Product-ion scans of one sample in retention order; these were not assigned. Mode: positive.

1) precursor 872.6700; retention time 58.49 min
508.4486 [20] 605.6097 [31] 613.6401 [18] 687.7018 [100] 786.8419 [23] 787.8389 [16] 812.8260 [11] 813.7350 [14] 814.7328 [23] 854.7516 [32]

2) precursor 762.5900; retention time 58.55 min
184.0927 [100] 185.0680 [27] 186.0515 [10]

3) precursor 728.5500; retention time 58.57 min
363.4004 [17] 364.3445 [100] 365.3144 [96] 366.3016 [39] 389.3288 [5] 390.3652 [13] 391.3323 [10] 587.6436 [27] 709.6936 [19] 710.6731 [28]

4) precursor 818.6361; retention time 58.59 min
184.1250 [7] 632.7069 [6] 633.7336 [100] 634.4592 [7] 677.7589 [4] 759.6371 [10] 760.8427 [7] 800.7484 [12]

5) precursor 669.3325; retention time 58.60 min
295.2924 [100] 340.0620 [32] 552.8129 [3] 650.6632 [28] 651.6928 [40] 652.4318 [100]

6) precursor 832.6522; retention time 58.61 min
184.0482 [14] 246.0479 [24] 355.1007 [13] 468.4861 [21] 494.3425 [56] 647.6664 [38] 649.7052 [18] 773.6465 [100] 774.7021 [29] 814.7314 [33]

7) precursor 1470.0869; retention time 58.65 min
363.3886 [8] 364.3512 [12] 603.6089 [100] 604.6839 [84] 726.6309 [49] 727.6674 [39] 744.7003 [73] 745.7211 [58] 966.9701 [9] 968.0627 [17]

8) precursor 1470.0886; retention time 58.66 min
363.4063 [7] 364.3022 [12] 603.6691 [100] 629.6112 [5] 726.6311 [47] 744.6129 [76] 768.7472 [4] 770.9021 [4] 966.9431 [12]

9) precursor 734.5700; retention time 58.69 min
184.0879 [100] 185.0904 [5] 591.6868 [9] 592.6962 [41] 593.6851 [77]

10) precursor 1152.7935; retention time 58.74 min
426.3445 [12] 524.2261 [15] 578.5231 [16] 648.7701 [14] 665.6892 [32] 666.8209 [100] 828.7625 [16] 989.9263 [21] 990.9598 [34] 1135.1176 [24]

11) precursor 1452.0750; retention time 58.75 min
184.0731 [100] 479.7810 [5] 778.5511 [6] 1151.1573 [12] 1151.3723 [10] 1159.0084 [5] 1262.9453 [6] 1269.6711 [11] 1298.3364 [7] 1404.2882 [6]

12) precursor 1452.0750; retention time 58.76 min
363.3748 [12] 364.3775 [23] 585.6398 [12] 708.7159 [7] 718.6087 [10] 725.7761 [8] 726.6539 [100] 732.7499 [8] 734.7279 [8] 948.9354 [23]

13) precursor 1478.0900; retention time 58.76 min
364.3303 [17] 390.3789 [24] 718.6809 [100] 726.7073 [57] 732.7170 [29] 744.8110 [20] 752.6940 [76] 760.7352 [99] 774.7826 [19] 974.9388 [25]

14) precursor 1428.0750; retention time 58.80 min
364.3730 [60] 365.3571 [21] 702.7036 [53] 703.7112 [46] 726.5931 [92] 727.7286 [100] 752.7456 [16] 925.1234 [16] 925.9733 [19] 950.0690 [31]

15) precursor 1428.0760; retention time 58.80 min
363.3976 [10] 364.2558 [47] 561.7718 [9] 585.5974 [13] 702.7261 [57] 726.6448 [100] 752.7124 [8] 925.0116 [19] 949.0269 [12] 974.9622 [9]

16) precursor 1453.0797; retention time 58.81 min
364.3291 [12] 390.2196 [32] 611.7228 [9] 702.6456 [38] 726.7539 [12] 727.6881 [19] 728.7839 [8] 752.6346 [100] 950.8711 [24] 975.0205 [13]

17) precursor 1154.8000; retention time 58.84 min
453.7596 [22] 650.7762 [31] 667.7847 [27] 668.7396 [18] 812.7953 [31] 813.9178 [32] 888.8071 [31] 933.9639 [24] 992.9639 [100] 1137.1799 [38]

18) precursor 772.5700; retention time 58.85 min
184.0333 [17] 629.6753 [8] 630.7193 [13] 631.6497 [100]

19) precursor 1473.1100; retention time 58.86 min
364.3045 [7] 629.6671 [100] 630.6827 [83] 702.6538 [21] 703.7380 [14] 727.4748 [5] 770.7469 [75] 771.7103 [80] 993.0227 [5] 994.1646 [16]

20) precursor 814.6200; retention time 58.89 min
184.0840 [100] 185.0584 [26] 186.0852 [10] 629.6869 [8]

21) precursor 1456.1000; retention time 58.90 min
364.3182 [23] 365.4267 [17] 390.3796 [34] 391.4226 [28] 702.7345 [25] 703.6167 [37] 704.7279 [24] 752.7058 [55] 753.6957 [100] 754.7011 [63]

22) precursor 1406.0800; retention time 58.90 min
364.3237 [29] 365.3824 [20] 390.3698 [11] 561.6527 [12] 562.6394 [14] 702.6055 [63] 703.6896 [100] 704.7533 [59] 926.0033 [19] 926.9766 [20]

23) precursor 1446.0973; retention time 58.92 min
364.2964 [9] 603.6548 [100] 629.7062 [6] 702.6422 [29] 744.6350 [64] 966.9366 [14]

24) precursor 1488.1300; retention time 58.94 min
744.6884 [100] 758.7859 [13] 770.8395 [4] 786.6044 [10] 927.7600 [3] 1429.5243 [4]

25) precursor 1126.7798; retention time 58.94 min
498.5165 [100] 540.4008 [34] 623.8817 [19] 640.9316 [22] 678.6293 [14] 802.8247 [14] 808.9911 [13] 813.8064 [20] 964.8658 [28] 1034.9935 [14]

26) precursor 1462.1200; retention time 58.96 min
617.6965 [34] 618.7151 [37] 619.6117 [28] 718.6614 [97] 732.7573 [15] 744.6808 [100] 758.7883 [35] 759.7277 [33] 760.6962 [58] 927.8074 [12]

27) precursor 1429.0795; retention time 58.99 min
339.2990 [18] 364.3415 [38] 390.3657 [57] 391.3761 [23] 587.7516 [18] 702.6161 [61] 703.6898 [80] 728.7037 [100] 729.6550 [93] 951.9673 [52]

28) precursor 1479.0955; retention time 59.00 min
390.4393 [51] 718.7722 [26] 719.7767 [31] 720.7968 [96] 728.7091 [58] 752.7290 [100] 753.7748 [25] 760.7644 [81] 761.7916 [25] 778.6188 [28]

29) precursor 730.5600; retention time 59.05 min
184.0733 [62] 292.3000 [3] 339.2892 [64] 340.2928 [100] 341.2954 [62] 390.2764 [12] 391.2795 [17] 392.2830 [11]

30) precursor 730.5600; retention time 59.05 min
183.9843 [4] 339.3147 [15] 340.3268 [21] 341.3240 [11] 390.3331 [69] 391.3167 [100] 392.3171 [47] 711.6467 [17] 712.6677 [26]

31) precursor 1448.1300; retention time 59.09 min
391.4271 [10] 603.7075 [66] 604.6234 [100] 605.6127 [51] 703.7285 [21] 704.7700 [22] 744.7520 [40] 745.6839 [79] 746.7485 [53] 967.9720 [14]

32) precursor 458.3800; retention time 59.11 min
457.4828 [69] 458.4411 [100]

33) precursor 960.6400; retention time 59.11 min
232.1122 [4] 258.1277 [31] 259.1313 [24] 260.1346 [4] 276.1385 [3] 356.1050 [100] 357.1080 [81] 358.1105 [21]

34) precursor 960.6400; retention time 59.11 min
258.1642 [14] 259.1661 [8] 356.2020 [100] 357.1638 [64] 358.1501 [12]

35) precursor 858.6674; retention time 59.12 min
184.1171 [3] 247.1310 [3] 494.5828 [5] 585.7933 [5] 673.8021 [100] 674.4402 [4] 799.5320 [8] 800.8416 [28] 840.8406 [10]

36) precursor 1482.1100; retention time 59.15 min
390.3551 [42] 391.3340 [29] 720.7527 [35] 721.8242 [37] 729.7747 [60] 730.8010 [29] 752.7452 [49] 753.7503 [100] 754.7014 [49] 761.7675 [34]

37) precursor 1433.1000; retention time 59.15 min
390.3102 [33] 391.2837 [32] 703.7207 [40] 704.6758 [59] 728.8134 [39] 729.6970 [69] 730.6611 [100] 731.6754 [32] 951.9363 [28] 953.1104 [34]

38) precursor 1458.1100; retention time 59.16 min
339.3150 [15] 390.3768 [39] 391.2838 [29] 588.6917 [19] 728.6342 [74] 729.6865 [100] 730.6808 [71] 754.6504 [14] 978.0662 [16] 979.0277 [30]

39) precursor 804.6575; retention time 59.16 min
184.0732 [100] 185.0768 [22] 186.0776 [16] 187.0810 [4]

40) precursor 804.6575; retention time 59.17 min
184.0329 [89] 185.0232 [20] 186.0402 [22] 619.6354 [100] 621.7756 [8] 642.7308 [16] 663.6917 [13] 745.7396 [15] 746.6991 [11] 786.7926 [55]

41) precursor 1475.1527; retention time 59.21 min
604.7064 [65] 629.7996 [43] 630.6290 [94] 631.6692 [88] 703.6266 [64] 745.6765 [57] 746.7336 [56] 770.7025 [47] 771.7509 [60] 772.7555 [100]

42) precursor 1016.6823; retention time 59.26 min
388.2263 [36] 414.2839 [53] 430.3086 [50] 432.2353 [46] 440.3056 [44] 454.0532 [29] 458.2067 [43] 678.6877 [100] 984.8088 [30] 998.8781 [51]

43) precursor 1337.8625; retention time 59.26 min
568.8260 [23] 770.8580 [100] 771.8726 [28] 786.8403 [52] 788.0510 [14] 789.2017 [13] 798.8995 [10] 800.7935 [57] 971.8123 [12] 1320.3862 [39]

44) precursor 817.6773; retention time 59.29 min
184.0293 [100] 631.6956 [4] 632.6781 [62] 758.8132 [5] 799.8508 [13]

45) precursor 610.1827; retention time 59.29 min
149.0450 [20] 221.0844 [27] 239.0950 [20] 281.0513 [14] 285.0097 [36] 299.0619 [26] 355.0701 [100] 400.9850 [12] 415.0366 [10] 418.9955 [9]

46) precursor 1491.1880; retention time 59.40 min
744.7310 [12] 745.7501 [14] 746.7307 [100] 747.7292 [22] 748.7642 [4] 759.8291 [4] 760.8109 [14] 761.7479 [3] 929.8193 [7] 1433.3154 [4]

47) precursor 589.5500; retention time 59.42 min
136.1511 [4] 266.3144 [4] 287.3334 [6] 288.3524 [7] 289.2751 [9] 305.3152 [23] 307.3262 [28] 553.7366 [15] 571.6710 [100] 572.4730 [5]

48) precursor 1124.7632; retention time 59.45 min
498.5685 [23] 522.5831 [32] 538.4747 [100] 605.8192 [40] 638.6978 [54] 800.9271 [24] 898.2249 [20] 985.8689 [19] 1034.9098 [20] 1106.9611 [72]

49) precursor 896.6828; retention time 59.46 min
99.0698 [6] 120.9790 [5] 126.8329 [6] 184.0735 [20] 194.1536 [6] 196.1115 [20] 294.0887 [100] 336.1034 [6] 535.9547 [5] 824.0150 [6]

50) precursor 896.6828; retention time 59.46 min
196.2109 [8] 294.1860 [76] 310.2897 [15] 320.2850 [12] 702.8209 [13] 711.8082 [56] 837.4257 [10] 838.8915 [100] 839.7474 [10] 878.8163 [29]

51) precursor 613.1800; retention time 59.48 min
149.0448 [27] 221.0843 [26] 222.0844 [21] 285.0092 [23] 286.0096 [23] 287.0058 [21] 355.0691 [42] 356.0699 [88] 357.0672 [99] 358.0674 [100]

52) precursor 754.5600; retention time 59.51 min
363.3425 [13] 364.3410 [25] 365.3615 [29] 390.3672 [100] 391.3531 [90] 392.3342 [54] 393.3484 [6] 574.7102 [6] 613.6599 [94] 736.6946 [42]

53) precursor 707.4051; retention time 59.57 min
184.0826 [52] 322.0523 [29] 333.4105 [27] 351.4125 [100] 564.7310 [11] 565.6588 [55] 566.7356 [17] 609.7473 [16] 689.7494 [18] 690.4995 [52]

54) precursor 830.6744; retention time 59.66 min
184.1000 [15] 605.7153 [8] 631.7644 [3] 645.6370 [58] 689.6974 [100] 771.8059 [5] 772.7601 [6] 812.8693 [13]

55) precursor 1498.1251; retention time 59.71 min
341.3426 [6] 390.4062 [7] 629.6771 [100] 655.6747 [14] 728.6755 [37] 770.6399 [98] 796.7234 [13] 1018.9799 [15]

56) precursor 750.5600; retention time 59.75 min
183.9934 [17] 185.0202 [7] 186.0019 [5] 390.3118 [11] 412.2789 [8] 609.6474 [6] 627.7008 [4] 663.5033 [5] 707.6062 [100] 732.6805 [5]

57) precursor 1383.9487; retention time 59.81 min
400.8525 [8] 497.1460 [8] 801.8445 [59] 974.7167 [67] 1021.1533 [100] 1082.1936 [8] 1339.3269 [38]

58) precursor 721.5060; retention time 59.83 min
184.0941 [100] 185.1077 [6] 579.6676 [31] 580.7297 [85]

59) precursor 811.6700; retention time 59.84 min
184.0116 [100] 184.8767 [3] 628.6702 [10] 752.6351 [53] 793.8597 [18]

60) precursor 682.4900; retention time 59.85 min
441.2680 [6] 558.6042 [9] 562.7383 [4] 578.5132 [5] 584.6880 [5] 626.6689 [5] 646.6660 [10] 664.0182 [8] 664.8058 [100] 665.6401 [50]

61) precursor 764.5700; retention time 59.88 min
102.1278 [4] 124.9999 [3] 184.0733 [100] 185.0769 [25] 186.0777 [10] 264.2683 [10]

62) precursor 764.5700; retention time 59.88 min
184.0268 [100] 184.9878 [26] 186.0264 [12] 264.2669 [22] 390.3791 [3] 579.7192 [3] 584.6677 [35] 586.7464 [6] 602.7386 [11] 663.6310 [5]

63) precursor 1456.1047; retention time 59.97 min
339.3761 [8] 364.3261 [8] 365.4029 [8] 390.3434 [28] 587.7667 [8] 710.7576 [4] 728.6206 [100] 754.7522 [10] 951.0645 [8] 977.1001 [14]

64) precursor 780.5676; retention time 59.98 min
389.4346 [23] 390.3796 [46] 391.3666 [24] 392.3348 [51] 393.4515 [38] 394.4316 [19] 417.4511 [18] 639.7590 [100] 721.6714 [17] 762.7020 [33]

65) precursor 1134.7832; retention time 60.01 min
617.6766 [11] 618.8197 [15] 628.6460 [17] 629.7675 [50] 630.7429 [100] 647.0198 [15] 648.0898 [42] 648.8091 [98] 810.7732 [23] 973.0305 [42]

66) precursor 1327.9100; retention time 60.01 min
495.5178 [19] 496.3830 [27] 551.5280 [12] 552.5093 [27] 607.5251 [24] 608.5900 [50] 609.5591 [23] 663.5057 [56] 664.6631 [100] 665.7274 [37]

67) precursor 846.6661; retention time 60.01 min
184.0915 [8] 659.7520 [9] 660.8906 [15] 661.7371 [100] 765.7267 [3] 788.8386 [25] 828.8632 [15]

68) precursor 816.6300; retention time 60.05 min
184.0409 [100] 185.0516 [31] 186.0701 [13] 631.7173 [21]

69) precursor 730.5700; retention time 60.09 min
340.3642 [20] 364.3452 [52] 365.3666 [82] 366.3577 [47] 390.3550 [67] 391.3566 [100] 392.3401 [54] 589.6713 [78] 711.7081 [22] 712.6838 [45]

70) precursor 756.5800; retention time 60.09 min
95.0852 [6] 184.0733 [52] 365.3048 [63] 366.3082 [100] 367.3116 [70] 390.2750 [12] 391.2802 [18] 392.2826 [9] 495.2453 [5] 496.2502 [4]

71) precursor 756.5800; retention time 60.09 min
365.3746 [14] 366.4510 [30] 367.3864 [19] 390.3619 [67] 391.3489 [100] 392.3499 [61] 615.7142 [9] 738.6882 [41]

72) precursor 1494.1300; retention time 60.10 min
184.0732 [100] 222.9129 [7] 327.0616 [8] 383.1383 [11] 606.5401 [16] 607.5560 [9] 663.5663 [8] 1150.9667 [15] 1268.9473 [8] 1300.7411 [11]

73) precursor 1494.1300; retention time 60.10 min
605.6509 [73] 606.6554 [100] 607.6530 [53] 746.6807 [40] 747.6899 [58] 748.6918 [39]

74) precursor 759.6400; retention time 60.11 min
184.0573 [100] 184.9298 [6] 618.6681 [41] 741.8373 [20]

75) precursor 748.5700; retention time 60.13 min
184.0539 [11] 605.6605 [8] 606.6860 [13] 607.6483 [100] 608.4050 [4]

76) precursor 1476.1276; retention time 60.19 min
589.6069 [16] 605.7430 [54] 606.7588 [100] 607.6368 [63] 608.7714 [22] 729.6627 [27] 730.9927 [33] 747.7480 [45] 748.8287 [19] 749.8314 [17]

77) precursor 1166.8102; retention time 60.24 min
553.4013 [14] 554.4075 [37] 580.3679 [34] 662.9417 [28] 680.8939 [100] 929.1652 [14] 1005.3196 [11] 1079.0072 [14] 1090.9025 [21] 1108.9554 [15]

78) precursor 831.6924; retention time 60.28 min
184.0301 [100] 184.9987 [15] 647.7888 [4] 814.8546 [14]

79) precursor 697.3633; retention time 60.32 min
305.3687 [18] 323.3704 [100] 340.0513 [27] 678.7230 [8] 679.7172 [19] 680.4485 [77]

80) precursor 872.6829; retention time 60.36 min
119.9305 [4] 184.0730 [100] 244.0798 [5] 259.7319 [5] 309.2783 [47] 325.2735 [4] 364.3723 [4] 495.2424 [8] 624.2751 [4] 687.6262 [22]

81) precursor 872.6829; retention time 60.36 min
309.2639 [11] 687.7338 [100] 688.3444 [4] 812.7418 [4] 814.7616 [19] 854.9130 [3]

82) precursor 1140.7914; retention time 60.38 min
311.3659 [66] 516.4327 [37] 538.3839 [71] 566.4133 [32] 579.4080 [53] 607.7773 [47] 654.7397 [100] 694.7531 [40] 734.7710 [46] 838.8860 [46]

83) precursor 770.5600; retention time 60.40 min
184.0732 [100] 341.3047 [17] 629.5498 [45]

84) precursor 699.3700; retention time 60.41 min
323.3951 [65] 324.3645 [30] 325.3810 [37] 340.0736 [14] 341.0465 [5] 342.1748 [20] 568.7297 [5] 680.9096 [17] 681.8705 [24] 682.4968 [100]

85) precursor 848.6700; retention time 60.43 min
184.1013 [100] 262.1257 [28] 510.4765 [17] 589.8187 [25] 663.8560 [46] 707.7135 [10] 789.0603 [12] 789.8533 [60] 790.8274 [57] 830.8936 [58]

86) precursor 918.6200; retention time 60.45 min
258.1274 [3] 356.1046 [100] 357.1077 [82] 358.1100 [26] 918.6268 [7]

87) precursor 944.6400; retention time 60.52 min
258.1275 [13] 259.1311 [9] 356.1047 [100] 357.1078 [85] 358.1102 [25]

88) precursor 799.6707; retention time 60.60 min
184.0344 [100] 185.0318 [11] 659.7880 [6] 782.8098 [15]

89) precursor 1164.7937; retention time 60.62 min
280.3416 [14] 526.4706 [14] 562.2152 [100] 578.4683 [30] 579.3979 [22] 588.5020 [27] 678.7496 [15] 1003.0062 [42] 1147.1506 [44] 1159.1403 [23]

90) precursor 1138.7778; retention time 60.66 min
484.5316 [100] 525.4552 [29] 536.4419 [59] 562.2886 [74] 580.5265 [67] 815.7919 [37] 994.5111 [30] 1081.1206 [29] 1106.9929 [46] 1121.1732 [81]

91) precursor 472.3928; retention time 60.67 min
471.4857 [38] 472.4627 [100]

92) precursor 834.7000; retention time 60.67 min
124.9997 [4] 146.9816 [11] 184.0732 [100] 185.0769 [24] 186.0773 [19] 629.5511 [4] 651.5291 [12]

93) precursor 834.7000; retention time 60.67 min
184.0189 [65] 185.0251 [25] 186.0269 [17] 187.0477 [3] 651.7375 [13] 775.6422 [100] 816.9087 [16]

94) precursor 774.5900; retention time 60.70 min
184.0832 [57] 185.0522 [7] 631.7194 [8] 632.7194 [16] 633.6926 [100] 634.4075 [4] 756.8932 [3]

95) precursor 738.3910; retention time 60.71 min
120.9660 [10] 164.0083 [11] 184.0732 [12] 264.2683 [18] 266.2840 [100] 267.2873 [85] 268.2910 [14] 292.2994 [17] 293.3028 [14] 695.4973 [12]

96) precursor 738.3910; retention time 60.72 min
266.2691 [65] 267.2542 [58] 292.3610 [19] 293.3315 [14] 390.4051 [12] 558.6730 [24] 576.6077 [16] 663.5188 [99] 695.6334 [100] 720.6692 [22]

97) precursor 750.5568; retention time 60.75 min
184.0498 [22] 390.3231 [50] 587.6853 [10] 607.6920 [46] 608.6755 [34] 609.6394 [100] 626.6527 [13] 663.6606 [16] 707.5836 [90] 732.7802 [24]

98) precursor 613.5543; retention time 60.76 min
277.2150 [8] 279.2599 [78] 305.3755 [9] 315.3364 [8] 356.1184 [11] 357.2185 [14] 358.1584 [9] 557.5046 [90] 595.6627 [100] 596.5135 [9]

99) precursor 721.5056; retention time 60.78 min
95.0867 [3] 106.8947 [4] 184.0732 [100] 185.0770 [25] 186.0764 [9] 356.0998 [4] 371.0468 [89] 372.0499 [31] 551.3095 [3] 684.9655 [3]

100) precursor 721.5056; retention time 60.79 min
184.0359 [40] 185.0502 [10] 371.0748 [100] 372.1559 [19] 581.6678 [5] 663.5812 [17] 704.8102 [5] 705.6526 [7]

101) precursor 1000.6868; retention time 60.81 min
300.1724 [7] 356.1030 [21] 357.1055 [10] 370.1192 [36] 371.1229 [20] 396.1361 [22] 397.1395 [20] 398.1505 [100] 414.1447 [17] 440.1606 [13]

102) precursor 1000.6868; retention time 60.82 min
300.2361 [25] 357.2437 [13] 370.2407 [28] 371.1907 [12] 396.2941 [11] 397.2557 [19] 398.1898 [100] 440.2723 [18] 657.8021 [66] 983.1119 [14]

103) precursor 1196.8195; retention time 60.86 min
594.5365 [21] 620.1902 [23] 692.7281 [25] 710.7993 [100] 725.4757 [38] 842.8185 [45] 898.6243 [22] 1121.0880 [21] 1162.0492 [24] 1179.0342 [24]

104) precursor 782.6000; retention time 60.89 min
146.9818 [17] 184.0732 [81] 293.3031 [4] 390.2769 [11] 391.3190 [50] 392.3232 [100] 393.3268 [67] 577.5175 [7] 599.5007 [22] 723.4913 [13]

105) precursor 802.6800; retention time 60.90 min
184.0587 [69] 185.0257 [15] 186.0689 [9] 412.4460 [9] 617.7650 [8] 640.7717 [90] 661.7144 [33] 679.7343 [6] 759.6714 [100] 784.9124 [6]

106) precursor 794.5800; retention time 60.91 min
120.9660 [21] 146.9814 [5] 164.0081 [66] 184.0731 [100] 264.2683 [10] 631.5657 [33] 653.5472 [66] 670.6093 [8] 735.5281 [17] 751.5229 [31]

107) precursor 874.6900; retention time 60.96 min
184.1476 [19] 246.0739 [6] 687.7220 [13] 688.7625 [13] 689.7872 [100] 788.7981 [23] 789.8295 [8] 815.8102 [12] 816.8732 [26] 856.8702 [19]

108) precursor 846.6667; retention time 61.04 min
603.7382 [3] 659.7989 [6] 660.8542 [13] 661.7708 [100] 787.9598 [7] 788.8090 [39] 828.6415 [4]

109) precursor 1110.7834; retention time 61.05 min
482.4767 [58] 484.4676 [33] 498.5056 [94] 506.3929 [87] 507.3746 [32] 508.4030 [46] 549.3117 [31] 550.4167 [79] 562.6997 [36] 1092.8766 [100]

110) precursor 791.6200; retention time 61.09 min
184.0732 [100] 185.0768 [36] 186.0775 [25]

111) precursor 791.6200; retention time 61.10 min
184.0356 [100] 185.0118 [36] 186.0141 [28] 187.0437 [5] 606.7324 [15]

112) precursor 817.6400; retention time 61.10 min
124.9997 [3] 184.0731 [100] 185.0768 [28] 186.0774 [19]

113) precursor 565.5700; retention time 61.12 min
282.3114 [80] 298.3350 [5] 299.3716 [100] 300.2580 [4] 310.3647 [75] 311.1403 [5] 328.2961 [4] 546.6852 [14] 547.6711 [95] 548.6894 [37]

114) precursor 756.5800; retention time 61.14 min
95.0859 [6] 184.0732 [100] 364.2894 [15] 365.2681 [15] 366.3060 [6] 367.3114 [5] 391.3198 [35] 392.3234 [81] 393.3263 [57] 615.5706 [28]

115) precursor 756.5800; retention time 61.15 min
364.3436 [33] 365.3428 [46] 366.3284 [24] 390.3562 [5] 391.3981 [12] 392.3885 [27] 393.3777 [25] 394.3882 [5] 615.7041 [100] 738.7292 [22]

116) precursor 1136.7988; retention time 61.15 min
307.2158 [31] 510.2050 [32] 632.8615 [23] 648.7722 [21] 650.8607 [100] 811.4507 [29] 1038.8807 [24] 1100.6293 [24] 1118.9977 [33] 1120.0560 [24]

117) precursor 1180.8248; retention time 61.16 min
515.5104 [33] 570.4224 [47] 578.5399 [78] 594.4182 [31] 602.1149 [27] 676.8113 [34] 694.8037 [55] 973.7566 [30] 1163.2321 [100] 1164.0450 [45]

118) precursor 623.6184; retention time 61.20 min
264.2961 [17] 282.3286 [28] 300.3378 [33] 301.3593 [18] 565.6870 [100] 566.7989 [5] 567.4468 [12] 604.7338 [33] 605.7331 [47] 606.7585 [4]

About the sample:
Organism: Homo sapiens
Instrument: LTQ Orbitrap Velos
This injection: method: lipidomics, positive mode, LC-MS/MS, LTQ Orbitrap Velos; treatment: icMERS-CoV infection; time: 12 h; extract: MPLEx chloroform/methanol, lipid phase; material: primary human airway epithelial cells
Data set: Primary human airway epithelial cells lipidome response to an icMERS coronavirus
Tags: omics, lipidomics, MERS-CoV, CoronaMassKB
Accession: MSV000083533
